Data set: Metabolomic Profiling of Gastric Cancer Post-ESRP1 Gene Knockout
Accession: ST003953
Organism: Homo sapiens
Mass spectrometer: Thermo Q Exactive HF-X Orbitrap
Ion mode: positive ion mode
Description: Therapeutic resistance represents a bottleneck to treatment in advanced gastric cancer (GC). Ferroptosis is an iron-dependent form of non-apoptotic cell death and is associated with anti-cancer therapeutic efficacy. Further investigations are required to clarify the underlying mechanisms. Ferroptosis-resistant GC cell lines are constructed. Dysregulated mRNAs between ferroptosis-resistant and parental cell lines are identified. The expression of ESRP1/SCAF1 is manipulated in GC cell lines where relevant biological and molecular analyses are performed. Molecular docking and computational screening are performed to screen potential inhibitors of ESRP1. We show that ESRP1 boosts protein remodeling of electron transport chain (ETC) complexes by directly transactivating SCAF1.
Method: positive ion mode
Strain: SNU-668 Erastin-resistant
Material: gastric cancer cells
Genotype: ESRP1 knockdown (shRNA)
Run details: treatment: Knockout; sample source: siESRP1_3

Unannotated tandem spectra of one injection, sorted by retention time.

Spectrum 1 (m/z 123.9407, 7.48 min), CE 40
        mz     I(rel)
=====================
   69.0336         34
   77.0423         29
   81.0704        100
   84.0115         46
  101.0254         51
  102.0225         41
  111.0204         39

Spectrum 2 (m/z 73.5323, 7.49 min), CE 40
        mz     I(rel)
=====================
   55.0548         28
   56.0501         70
   62.0245         44
   68.2716          9
   71.0297        100
   71.5299         19
   72.0280         14

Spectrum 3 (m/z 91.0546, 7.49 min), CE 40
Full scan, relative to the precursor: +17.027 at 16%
        mz     I(rel)
=====================
   65.0391         19
   73.0474          2
   91.0546        100

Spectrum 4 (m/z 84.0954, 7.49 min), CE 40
        mz     I(rel)
=====================
   53.0028         92
   55.0549         40
   56.0496         55
   56.0583         60
   63.0228         58
   72.0283        100

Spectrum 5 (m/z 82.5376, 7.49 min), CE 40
        mz     I(rel)
=====================
   53.0026          3
   53.0390          3
   55.0547        100
   62.0243         31
   63.0229          3
   71.0295         67
   72.0282          8
   80.0344          3
   80.0572          4

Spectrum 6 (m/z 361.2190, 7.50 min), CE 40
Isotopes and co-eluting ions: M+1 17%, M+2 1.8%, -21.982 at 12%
        mz     I(rel)
=====================
  361.2185        100
  361.3879          1
  361.4310          1

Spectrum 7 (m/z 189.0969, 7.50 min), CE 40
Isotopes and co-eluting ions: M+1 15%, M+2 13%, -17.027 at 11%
        mz     I(rel)
=====================
   68.9826         53
   69.9834          5
   86.9931        100
   87.9701          4
   87.9938         13
   91.0556          2
  105.0035         77
  105.0692          1
  105.9805          6
  106.0046          9
  119.0852          1
  123.0132          6
  123.9913         12
  128.0187          2
  129.0398          4
  133.0998          2
  142.0013          3
  147.0089          9
  147.0501         34
  147.1161          1
  148.0514          6
  149.0231          4
  149.0473          1
  165.0186          2
  165.0612          6
  166.0377          1
  167.0579          1

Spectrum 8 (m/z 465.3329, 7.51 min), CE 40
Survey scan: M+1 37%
        mz     I(rel)
=====================
   55.0544         41
   80.0660         31
   86.0965         63
   91.9765         34
  176.1360         35
  303.0582         59
  341.2508         37
  465.3341        100

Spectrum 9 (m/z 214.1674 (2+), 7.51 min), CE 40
        mz     I(rel)
=====================
   55.0547          8
   57.0705          3
   69.0705          6
  100.5602          2
  105.5703          2
  107.5679          2
  112.5790          3
  114.5759          8
  115.0768          2
  121.5835          7
  128.5913          3
  130.5891          2
  152.6277          4
  161.1269          3
  161.6329         22
  162.1344          6
  162.6339          3
  170.1306          2
  170.6381        100
  171.1394         35
  171.6378         12
  173.1410          5
  173.6419          2
  179.6434         29
  180.1447         10
  180.6448          6
  182.1463         10
  182.6474          4
  183.1469          2
  191.1509          2
  208.9541          9
  209.9556          2
  210.1317          2
  222.1338          2
  250.1653          2
  252.1792          2

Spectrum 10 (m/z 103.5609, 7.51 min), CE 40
        mz     I(rel)
=====================
   58.0660          1
   60.0812         18
   61.0782          2
   61.0846         15
   61.9516          4
   62.0243         37
   62.9487          3
   63.0231          4
   71.0295        100
   72.0282         12
   75.1002          1
   80.0352          7
   81.0328          1
   82.0141         32
   83.0149          5
   84.0118          4
   90.0271          1
  100.0245         35
  101.0257          6
  102.0225          4

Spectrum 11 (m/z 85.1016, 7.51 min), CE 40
        mz     I(rel)
=====================
   57.0702        100
   58.0654         72
   67.0547         52

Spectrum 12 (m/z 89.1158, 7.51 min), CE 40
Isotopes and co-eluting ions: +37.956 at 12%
        mz     I(rel)
=====================
   72.0449        100
   72.0813         11
   89.1161         57

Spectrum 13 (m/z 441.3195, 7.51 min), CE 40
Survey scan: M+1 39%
        mz     I(rel)
=====================
   71.0607          4
   96.0557         11
  152.0928          2
  164.0915          2
  166.1080          3
  177.0881          7
  179.1037         54
  180.1070          4
  191.1040          5
  193.1194        100
  194.1209          8
  195.1337          7
  198.9224          2
  200.9227          6
  202.9214          2
  209.1500         14
  216.0440          2
  242.9704          3
  244.9636          2
  251.1609          4
  300.2143          2
  302.2342          5
  304.2554          6
  318.2247          2
  320.2426         15
  322.2585         21
  323.2560          5
  325.2345         15
  338.2080          5
  340.2115         16
  341.2187          6
  356.8975          3
  358.2345         22
  359.2367          8
  377.2606          2
  441.3163         22

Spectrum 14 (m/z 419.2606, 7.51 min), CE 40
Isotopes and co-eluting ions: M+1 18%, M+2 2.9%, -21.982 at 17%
        mz     I(rel)
=====================
   86.0967          1
  117.0395          1
  147.0494          1
  161.0659          1
  177.0876          1
  198.9258          2
  199.9268          1
  200.9231          2
  221.9415          1
  240.9733          1
  242.9716          1
  245.1230          1
  354.9074          1
  419.2603        100

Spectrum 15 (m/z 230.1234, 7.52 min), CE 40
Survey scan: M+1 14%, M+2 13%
        mz     I(rel)
=====================
   68.9826         61
   69.9837          6
   82.0141         14
   86.9930        100
   87.9704          7
   87.9940         14
  100.0245          9
  105.0033         69
  105.9800         18
  106.0036          7
  110.0089         27
  123.9910         17
  128.0191         63
  128.9988          5
  129.0205          6
  129.0398         12
  142.0004          5
  146.0300          4
  147.0078         43
  147.0498         94
  148.0514         17
  165.0181          9
  165.0612         17
  166.0378          8
  170.0667         21
  171.0672          4
  183.9569         10
  184.9543         14
  188.8932          5
  189.0557          7
  189.0972         10
  206.9734          8
  207.9713          8
  208.0585          5
  216.8809          5
  225.9430          5

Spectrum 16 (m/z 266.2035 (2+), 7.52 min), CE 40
        mz     I(rel)
=====================
   55.0547          4
   57.0704          5
   67.0546          3
   68.9826         15
   69.0702          5
   71.0860          4
   81.0703          4
   82.0142          4
   83.0857          5
   86.9930         14
   88.9905          3
   95.0857          4
   97.1012          3
  105.0034          4
  110.0088         12
  128.0192         14
  147.0501          6
  164.9018          5
  180.9591          3
  182.9132         18
  182.9564          5
  183.9134          4
  200.9227        100
  201.9238         20
  218.9341          9
  220.9817          3
  223.9387         46
  224.9379         10
  225.0967          5
  241.9484          4
  242.9699         49
  243.1059          8
  243.9709         11
  247.2437          3
  260.9819          6
  261.1161          3

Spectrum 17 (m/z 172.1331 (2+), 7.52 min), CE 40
        mz     I(rel)
=====================
   55.0547          3
   67.0550          1
   68.9828          4
   69.0703          1
   69.9835          3
   70.9801         57
   84.0116         19
   86.9929          4
   87.9939          6
   88.9905        100
   90.9033          2
  102.0220         13
  105.0032          2
  106.0042          4
  107.0009         76
  109.1016          1
  111.0110          1
  112.0062         24
  114.5765          1
  121.5835          1
  125.0113          5
  129.0212          2
  130.0167         53
  131.0193          2
  131.0383          3
  131.9302          5
  148.0278          3
  149.0478         22
  149.9407          2
  153.0328          1
  160.6262          5
  161.1264          2
  167.0581          3
  169.6306          2
  180.9601          4
  208.9553          2

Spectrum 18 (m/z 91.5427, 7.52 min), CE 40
        mz     I(rel)
=====================
   62.9004         12
   65.0392        100
   71.0298         30
   73.0473         15
   80.0373         19
   82.0141         63

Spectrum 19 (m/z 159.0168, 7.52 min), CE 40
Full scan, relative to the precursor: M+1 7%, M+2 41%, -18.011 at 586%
        mz     I(rel)
=====================
   58.9539         53
   58.9983          3
   59.9548          1
   76.9643         95
   82.0141          2
   94.9747         19
   99.0293          8
   99.9801         58
  100.0237          5
  100.9809          3
  112.9849          2
  117.0397         16
  117.9905        100
  118.0402          3
  118.9919          5
  119.0369          1
  119.0558          2
  135.0503          2
  136.0009         32
  137.0014          3
  137.0218          9
  141.0058          3
  154.0116          3
  155.0331          6
  157.0705          1
  159.0187          1

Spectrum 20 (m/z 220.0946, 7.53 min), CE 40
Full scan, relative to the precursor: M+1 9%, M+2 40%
        mz     I(rel)
=====================
   58.9539         25
   58.9984          1
   59.9548          3
   76.9643        100
   77.9651         11
   94.9748         16
   95.9757          2
   99.0295          1
   99.9801         31
  100.9808          4
  112.9858          1
  117.0398          2
  117.9904         55
  118.9918          8
  119.0118          3
  119.9887          2
  136.0008         16
  137.0013          5
  137.0215         46
  137.0605          1
  137.9984          6
  138.0230          6
  155.0322         36
  156.0085          2
  156.0338          5
  157.0705          1
  160.0374         23
  161.0381          4
  178.0480         16
  179.0725          7
  180.0722          1
  197.0804          8

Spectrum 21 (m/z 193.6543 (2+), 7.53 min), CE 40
        mz     I(rel)
=====================
   55.0548         13
   57.0706          4
   69.0703          8
   93.5524          3
  107.5689          4
  111.0100          5
  112.0068          5
  112.5787          3
  114.5759          8
  117.9910          4
  121.5836         11
  128.0192          3
  128.5922          4
  129.0206         10
  130.0166         12
  130.5885          5
  135.5996          3
  152.6288          5
  153.0154          4
  161.1261          7
  161.6322         19
  162.1335          6
  162.6332          3
  170.0647          5
  170.1315          4
  170.6381        100
  171.1393         33
  171.6376         15
  179.6432         31
  180.1445          9
  180.6433          5
  182.1467          4
  182.9572          3
  210.9519         11
  211.9559          4
  222.1345          3

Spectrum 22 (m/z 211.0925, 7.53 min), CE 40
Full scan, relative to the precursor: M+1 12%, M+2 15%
        mz     I(rel)
=====================
   55.0550          4
   57.0705          2
   68.9826         51
   69.0702          5
   69.9839          4
   82.0142         26
   83.0153          3
   83.0859          2
   86.9930         72
   87.9704          3
   87.9937          8
   97.1009          2
   99.9806          3
  100.0245         13
  105.0035         38
  105.9806          5
  106.0048          4
  110.0088         48
  111.0101          6
  117.9907          5
  123.9920          3
  128.0191        100
  128.9972          4
  129.0206         15
  129.0406          8
  146.0300          5
  147.0081         24
  147.0498         52
  148.0513          9
  151.0359          5
  165.0186          4
  165.0589          7
  170.0254          3
  170.0668         10
  177.1640          4
  195.1753          3

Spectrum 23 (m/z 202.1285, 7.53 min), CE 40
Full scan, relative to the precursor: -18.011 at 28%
        mz     I(rel)
=====================
   58.9539          6
   58.9983         11
   59.9547          9
   60.9511         29
   76.9644         13
   77.9651         19
   78.9615         60
   82.0142          7
   96.9720          9
   99.0293          9
   99.9802          8
  100.0241          8
  100.9812         21
  101.9773         59
  117.0398         13
  117.9905         14
  118.9916         37
  119.0551         10
  119.9877        100
  137.0014          9
  137.0654          4
  137.9977         32
  138.0225          8
  139.0186         22
  140.0555          5
  142.0076          4
  142.0719          4
  143.0034         11
  156.0356          9
  157.0285         16
  157.0705          8
  161.0130          4
  161.0390          6
  162.0346         16
  179.0502          4
  180.0452         11

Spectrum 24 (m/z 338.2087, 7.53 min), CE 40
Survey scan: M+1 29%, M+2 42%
        mz     I(rel)
=====================
   55.0549          2
   67.0545          1
   68.9825          1
   69.0705          2
   81.0701          2
   83.0860          1
   89.0600          2
  112.0247          2
  128.0189          1
  130.0346          3
  134.9931          1
  162.0163          1
  198.9248          4
  200.9233          1
  208.1177          2
  221.9407          5
  222.1333          6
  226.1299          1
  236.1486          3
  240.1453          2
  250.1662          2
  264.1813          2
  298.2000          2
  300.2165          7
  301.2192          1
  302.2320         16
  303.1624          3
  303.2354          4
  314.1981          1
  316.2107          4
  317.2141          1
  318.2269         16
  319.2287          4
  320.2428         74
  321.2454         19
  338.2078        100

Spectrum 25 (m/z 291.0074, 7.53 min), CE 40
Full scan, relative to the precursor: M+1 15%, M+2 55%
        mz     I(rel)
=====================
   68.9826         40
   69.9835          4
   82.0142         11
   86.9930         38
   87.9940          4
  100.0246          6
  103.9834          4
  105.0035         16
  110.0088         21
  111.0105          2
  121.9933          3
  126.9741          2
  128.0192         33
  129.0212          2
  144.9834          6
  145.0094          9
  146.0309          3
  147.0502         14
  153.0168          2
  162.9939          6
  189.9292          2
  207.9356         10
  207.9790          6
  208.9536          3
  225.9446        100
  226.9450         19
  230.9532          2
  243.9545         22
  244.9554          4
  248.9604         51
  249.9664          9
  250.0282          2
  266.9669          4
  267.9922         52
  268.9957         11
  286.0033          9

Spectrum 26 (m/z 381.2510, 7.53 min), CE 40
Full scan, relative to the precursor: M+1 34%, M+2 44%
        mz     I(rel)
=====================
   55.0549          2
   69.0704          2
  198.9249          2
  200.9234          5
  202.9220          2
  208.1178          3
  221.9400          2
  222.1332          5
  223.1383          2
  223.9385          2
  236.1497          3
  240.1436          2
  250.1655          2
  256.9185          2
  264.1816          2
  298.1981          2
  300.2166          5
  302.2324         11
  303.2371          3
  304.2480         11
  305.2505          3
  316.2087          2
  318.2266          8
  319.2345          2
  320.2429         34
  321.2459          9
  322.2586        100
  323.2610         25
  335.8724          2
  338.2557          3
  340.2136         86
  341.2170         21
  352.8328          2
  358.2347         90
  359.2366         22
  381.2526          2

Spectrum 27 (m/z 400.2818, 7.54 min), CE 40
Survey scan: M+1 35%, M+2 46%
        mz     I(rel)
=====================
   68.9828          4
  110.0091          5
  128.0196          6
  180.9158          5
  182.9134          4
  198.9259         21
  199.9263          7
  200.9232         18
  221.9416         10
  222.1323          5
  222.9449          4
  223.9387          9
  240.9719          5
  242.9708          6
  256.9160          4
  300.2175          4
  302.2316          9
  303.2361          4
  304.2482         12
  305.2510          5
  318.2269          7
  320.2431         33
  321.2437         11
  322.2584        100
  323.2608         32
  324.2575          4
  335.8697         12
  338.2555          4
  340.2273         84
  341.2145         27
  342.2150          8
  352.8300          5
  354.9063          8
  358.2347         90
  359.2366         32
  360.2305          8

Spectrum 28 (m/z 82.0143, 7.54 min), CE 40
        mz     I(rel)
=====================
   53.0192          2
   55.0548         12
   62.0243         56
   71.0296        100
   80.0347          4
   82.0142         16

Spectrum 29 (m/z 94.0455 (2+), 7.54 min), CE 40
        mz     I(rel)
=====================
   50.5165          2
   53.0190          2
   62.0243         74
   62.5250         13
   63.0230          9
   71.0295        100
   71.5302         18
   72.0282         14
   73.5322          3
   78.0373          1
   80.0348          2
   82.0141         15
   82.5374          3
   83.0151          2
   84.0115          2
  100.0244          8
  101.0252          1

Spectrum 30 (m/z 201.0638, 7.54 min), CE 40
        mz     I(rel)
=====================
   58.9539         29
   58.9983          3
   59.9546          3
   76.9643         65
   77.9651          7
   82.0141          2
   94.9747          8
   99.0293          4
   99.9801         74
  100.0227          2
  100.9811          9
  117.0396          4
  117.9904        100
  118.0406          1
  118.9919         13
  119.0112          2
  119.0554          3
  136.0008         21
  137.0013          3
  137.0215         24
  137.9984          2
  138.0230          3
  140.0558          2
  141.0060         11
  142.0073          2
  142.0719          1
  155.0318         15
  156.0350          3
  157.0710          3
  159.0168          3
  159.0866          1
  160.0374         18
  161.0393          3
  178.0477         10
  179.0504          2

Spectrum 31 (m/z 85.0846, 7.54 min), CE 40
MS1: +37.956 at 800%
        mz     I(rel)
=====================
   54.0061         84
   55.8591         69
   80.1454        100

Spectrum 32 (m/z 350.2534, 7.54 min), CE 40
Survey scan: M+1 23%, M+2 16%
        mz     I(rel)
=====================
   58.9997          2
   68.9826          3
   77.0101          2
  190.1102          1
  190.9463          2
  204.1252          2
  208.1177          3
  208.9544          6
  209.9553          2
  210.9519          4
  222.1328          4
  236.1478          2
  240.1462          2
  248.9385          2
  250.1641          2
  284.9128          2
  298.2021          2
  300.2162          3
  302.2325          7
  303.2349          2
  304.2471          8
  304.8759          3
  305.2552          2
  316.2111          2
  318.2262          6
  319.2314          2
  320.2422         23
  321.2450          7
  322.2576         75
  322.8873          3
  323.2602         18
  332.2434          4
  338.2526          3
  340.2687         29
  341.2716          7
  350.2523        100

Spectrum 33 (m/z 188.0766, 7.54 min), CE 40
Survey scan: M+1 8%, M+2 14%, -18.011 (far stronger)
        mz     I(rel)
=====================
   68.9826         54
   82.0141          2
   85.9729          2
   86.9930        100
   87.9701          3
  100.0245          3
  103.9829          4
  105.0033         69
  105.9804          9
  110.0085          4
  118.0348          3
  121.9934          6
  122.9942         13
  123.0141          4
  123.9909         12
  128.0190          8
  129.0006          1
  129.0197          1
  129.0392          5
  140.0040          1
  141.0049          3
  142.0014          3
  145.0095          2
  146.0100          7
  146.0313          4
  147.0085         10
  147.0501         36
  164.0177          2
  165.0140          2
  165.0653          4
  166.0398          2
  182.9564          3

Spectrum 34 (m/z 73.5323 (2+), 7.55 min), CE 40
        mz     I(rel)
=====================
   50.5169          1
   55.0545          2
   56.0498          2
   62.0243         43
   62.5249          6
   63.0230          4
   71.0295        100
   71.5302         17
   72.0282         11
   73.5323          1
   80.0351          4
   82.0141         20
   82.5377          1
   83.0154          3
   84.0120          2
  100.0246         19
  101.0264          2
  102.0223          1
  118.0366          3

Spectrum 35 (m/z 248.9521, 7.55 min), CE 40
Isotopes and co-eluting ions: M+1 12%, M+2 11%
        mz     I(rel)
=====================
   68.9826         23
   69.9834          5
   70.9800         10
   82.0141         10
   83.0152          2
   84.0116          6
   86.9930         12
   88.9903          5
  100.0246          5
  102.0217          2
  105.0032          3
  110.0087         21
  111.0100          5
  112.0061         11
  128.0191         29
  129.0201          7
  130.0167         14
  164.9468          3
  166.8992          3
  182.9569         11
  183.9576          4
  184.9103         13
  184.9534          3
  200.9229          2
  201.9233         11
  202.9202         90
  203.9211         11
  205.9724          3
  207.9280          4
  220.9309         11
  224.9395          9
  225.0028          4
  225.0968          3
  225.9364        100
  226.9372         15
  243.9477          9

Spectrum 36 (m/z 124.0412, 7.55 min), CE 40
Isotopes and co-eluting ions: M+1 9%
        mz     I(rel)
=====================
   51.9139          1
   71.0290          1
   82.0140         15
   83.0151         61
   84.0116         65
   99.0300          2
  100.0244         21
  101.0255         88
  102.0220        100
  104.9660          1
  117.0399          7
  118.0352          4
  119.0183          5
  119.0357         14
  120.0328         14
  124.0394          5

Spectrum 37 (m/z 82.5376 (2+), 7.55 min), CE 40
        mz     I(rel)
=====================
   50.5171          1
   53.0195          1
   55.0548          7
   62.0243         45
   62.5250          7
   63.0230          5
   71.0295        100
   71.5302         18
   72.0283         13
   80.0348          5
   82.5371          2
  100.0244         12
  101.0252          2
  102.0221          1
  118.0349          1

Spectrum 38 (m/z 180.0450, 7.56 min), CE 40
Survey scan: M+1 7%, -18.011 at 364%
        mz     I(rel)
=====================
   58.9538          3
   59.9547          4
   60.9511         29
   68.9826         14
   76.9643         11
   77.9652         21
   78.9615        100
   79.9620          3
   82.0138          4
   86.9931          9
   94.9751          2
   95.9758          4
   96.9719         21
   98.0019          2
   99.0293         13
  100.0242          7
  101.9773         23
  102.9783          2
  105.0039          3
  116.0130          4
  117.0117          4
  117.0397         32
  119.9876         43
  120.9886          4
  135.0499          6
  137.9984         24
  138.0230          6
  138.9986          3
  139.0188         28
  140.0557          3
  152.0865          2
  156.0087          6
  156.0343          5
  157.0298         24
  162.0336          4
  180.0456          3

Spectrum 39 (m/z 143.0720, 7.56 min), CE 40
        mz     I(rel)
=====================
   58.9981          2
   59.9992          3
   60.9511         60
   60.9958          4
   61.9517          6
   78.9614          2
   83.0148          2
   84.0115          2
  101.0258          4
  101.9772         50
  102.0210          3
  102.9782          6
  118.0408          3
  119.0368          3
  119.9876        100
  120.9886         11
  137.9980         29
  138.9989          3

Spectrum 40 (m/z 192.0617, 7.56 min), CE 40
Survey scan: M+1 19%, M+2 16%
        mz     I(rel)
=====================
   55.0547          5
   57.0698          1
   67.0549          2
   68.9826         33
   69.0701          3
   69.9833          5
   70.9800          4
   81.0701          2
   82.0141         28
   83.0145          4
   86.9931         16
   87.9936          2
   88.9904          5
   93.0697          1
  100.0246         16
  101.0254          2
  105.0036          4
  107.0009          4
  110.0088         46
  111.0102          5
  118.0347          2
  128.0191        100
  129.0203         13
  136.9513          2
  146.0293          6
  147.0511          4
  151.0376          4
  152.1223          2
  161.1264          6
  164.9452          4
  169.0292          3
  170.0655          7
  170.1311          4
  175.0366          3
  181.9604          6
  182.9570         11
